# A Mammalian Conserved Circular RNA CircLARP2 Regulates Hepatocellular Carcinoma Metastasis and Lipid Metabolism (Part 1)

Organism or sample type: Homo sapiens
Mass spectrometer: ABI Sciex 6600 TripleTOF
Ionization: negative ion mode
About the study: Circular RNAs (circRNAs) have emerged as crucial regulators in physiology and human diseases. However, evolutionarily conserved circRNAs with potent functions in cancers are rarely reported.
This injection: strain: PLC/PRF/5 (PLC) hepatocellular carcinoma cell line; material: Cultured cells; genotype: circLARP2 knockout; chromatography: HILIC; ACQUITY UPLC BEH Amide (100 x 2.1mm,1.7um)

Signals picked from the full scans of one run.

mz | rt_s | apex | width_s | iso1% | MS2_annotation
666.057 | 18 | 2.4e4 | 3 | 48 |
98.948 | 19 | 3.7e4 | 3 | - |
100.946 | 19 | 1.2e4 | 3 | - |
489.276 | 20 | 3.2e4 | 3 | 27 |
201.022 | 21 | 1.4e4 | 3 | 8 | C8H9O4S-
293.179 | 22 | 8.2e4 | 3 | 12 |
172.992 | 22 | 1.8e4 | 4 | 7 |
421.225 | 22 | 1.1e4 | 4 | - |
267.145 | 22 | 1.0e4 | 4 | 12 |
265.147 | 22 | 2.8e5 | 3 | - |
473.281 | 22 | 1.3e5 | 3 | 23 |
186.045 | 22 | 9.4e4 | 4 | - |
465.301 | 22 | 7.0e4 | 3 | 27 |
309.175 | 22 | 3.7e4 | 3 | 18 |
371.060 | 22 | 3.1e4 | 3 | 19 |
353.198 | 22 | 2.6e4 | 6 | 25 | C16H33O6S-
353.048 | 22 | 2.4e4 | 5 | 24 |
188.045 | 22 | 2.2e4 | 3 | - |
381.229 | 22 | 1.9e4 | 4 | 23 |
183.004 | 23 | 1.4e4 | 3 | - |
337.052 | 23 | 1.1e4 | 4 | 26 |
126.904 | 24 | 4.4e4 | 3 | - |
397.226 | 24 | 2.6e4 | 3 | 20 |
252.071 | 24 | 1.8e4 | 3 | 12 |
425.257 | 24 | 9.2e3 | 5 | 26 |
339.199 | 24 | 4.5e5 | 3 | 14 |
441.252 | 24 | 1.3e4 | 3 | 26 |
485.279 | 24 | 1.2e4 | 4 | 29 |
325.184 | 25 | 2.8e5 | 3 | 14 |
311.167 | 25 | 2.4e5 | 5 | 9 | C17H27O3S-
349.206 | 25 | 8.7e3 | 3 | - |
564.343 | 26 | 9.7e5 | 2 | 30 |
311.170 | 26 | 1.5e5 | 5 | - | C17H27O3S-
277.014 | 26 | 9.0e3 | 7 | - |
68.995 | 27 | 1.2e6 | 6 | 1 |
112.985 | 27 | 9.4e5 | 6 | - |
154.973 | 27 | 1.4e4 | 3 | - |
273.127 | 28 | 6.8e4 | 4 | 14 |
236.095 | 28 | 2.3e4 | 4 | - | C9H18NO4S-
467.303 | 28 | 2.0e4 | 3 | 33 |
204.972 | 28 | 1.5e4 | 5 | - |
569.244 | 28 | 1.5e4 | 3 | 28 |
374.244 | 29 | 4.2e5 | 3 | 18 |
196.010 | 29 | 3.4e4 | 5 | 9 |
242.176 | 29 | 2.3e4 | 3 | - |
232.044 | 29 | 9.0e3 | 3 | - |
417.320 | 30 | 2.1e5 | 4 | 24 |
543.293 | 30 | 4.3e4 | 2 | 33 |
519.249 | 30 | 1.5e4 | 3 | - |
187.006 | 30 | 1.0e4 | 7 | - |
393.276 | 30 | 2.9e4 | 4 | - |
82.954 | 31 | 1.4e5 | 3 | - |
389.289 | 31 | 5.3e4 | 4 | - |
239.128 | 31 | 5.1e4 | 3 | - | C13H19O4-
195.138 | 31 | 4.8e4 | 3 | - |
84.950 | 31 | 3.9e4 | 3 | - |
353.047 | 31 | 3.2e4 | 4 | 21 |
116.928 | 31 | 1.0e4 | 5 | - |
371.057 | 32 | 1.5e6 | 3 | 16 |
185.027 | 32 | 5.2e4 | 3 | - | C8H9O3S-
337.310 | 32 | 3.6e4 | 2 | - |
138.019 | 32 | 1.2e4 | 4 | - |
456.034 | 32 | 9.7e3 | 2 | - |
283.262 | 32 | 1.4e6 | 4 | 15 |
281.248 | 32 | 6.1e4 | 3 | - |
180.033 | 32 | 5.6e4 | 3 | 8 |
277.147 | 32 | 4.4e4 | 2 | - | C16H21O4-
407.254 | 32 | 4.3e4 | 2 | - | C20H40O6P-
279.231 | 32 | 2.8e4 | 2 | - |
241.214 | 32 | 1.8e4 | 4 | - |
311.294 | 32 | 1.7e4 | 3 | - |
409.271 | 32 | 1.6e4 | 4 | - |
269.250 | 32 | 1.6e4 | 4 | - |
435.285 | 32 | 1.5e4 | 3 | - |
110.976 | 32 | 1.5e4 | 3 | - |
221.156 | 32 | 1.4e4 | 5 | - |
385.256 | 32 | 9.3e3 | 5 | - |
255.231 | 33 | 1.2e6 | 2 | 14 |
293.175 | 33 | 1.0e5 | 3 | - |
199.171 | 33 | 3.1e4 | 4 | - |
227.201 | 33 | 3.0e4 | 3 | - |
171.138 | 33 | 1.7e4 | 6 | 10 |
241.219 | 33 | 1.6e4 | 6 | - |
221.153 | 33 | 1.6e4 | 6 | - |
253.219 | 33 | 1.5e4 | 2 | - |
774.540 | 33 | 1.4e4 | 3 | - |
746.510 | 34 | 4.3e4 | 3 | - |
770.569 | 34 | 1.6e4 | 3 | 49 |
772.528 | 34 | 1.0e4 | 3 | - |
157.123 | 34 | 1.9e5 | 4 | - |
744.554 | 34 | 5.0e4 | 3 | - |
716.524 | 34 | 4.4e4 | 3 | 43 |
818.589 | 34 | 4.4e4 | 3 | - |
790.556 | 34 | 3.8e4 | 3 | - |
742.540 | 34 | 3.5e4 | 3 | - |
821.567 | 34 | 2.5e4 | 4 | - |
816.573 | 34 | 1.6e4 | 3 | 47 | C44H83NO10P-
722.513 | 34 | 1.5e4 | 3 | 44 |
714.507 | 34 | 1.2e4 | 4 | - | C39H73NO8P-
844.605 | 34 | 1.2e4 | 5 | - | PC 36:2, C44H84NO8P [M+CH3COO]-
